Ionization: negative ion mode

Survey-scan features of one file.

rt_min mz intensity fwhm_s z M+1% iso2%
9.23 364.709 1.8e1 8 - - -
9.23 529.707 1.7e1 12 - - -
9.27 320.744 2.8e1 28 - - -
9.27 310.773 2.7e1 6 - - -
9.27 136.892 1.2e1 11 - - -
9.27 440.672 9.3e0 10 - - -
9.27 138.887 8.2e0 9 - - -
9.29 260.814 2.8e1 14 - - -
9.29 303.781 2.3e1 31 - - -
9.29 293.163 1.6e1 6 - - -
9.29 488.680 1.4e1 13 - - -
9.29 175.869 1.0e1 9 - - -
9.30 142.892 3.2e1 18 - - -
9.30 187.883 1.9e1 18 - - -
9.30 200.885 1.9e1 8 - - -
9.30 259.818 1.7e1 9 - - -
9.30 114.930 8.1e0 14 - - -
9.32 174.861 2.6e1 8 - - -
9.32 322.742 2.0e1 21 - - -
9.32 390.792 1.7e1 8 - - -
9.32 239.810 9.1e0 7 - - -
9.34 220.825 2.5e1 10 - - -
9.34 216.826 2.4e1 21 - - -
9.34 533.701 2.0e1 10 - - -
9.34 564.714 1.5e1 7 - - -
9.35 344.851 3.3e1 10 - - -
9.35 256.819 2.2e1 11 - - -
9.35 248.929 1.5e1 5 - - -
9.35 263.807 9.1e0 11 - - -
9.37 100.929 3.3e1 34 - - -
9.37 188.878 1.9e1 11 - - -
9.37 176.853 1.9e1 10 - - -
9.37 527.689 1.8e1 9 - - -
9.37 316.853 1.5e1 11 - - -
9.37 405.701 1.3e1 6 - - -
9.37 118.922 1.2e1 7 - - -
9.37 224.822 9.1e0 5 - - -
9.37 624.612 9.1e0 9 - - -
9.39 264.815 2.2e1 29 - - -
9.39 530.702 1.2e1 7 - - -
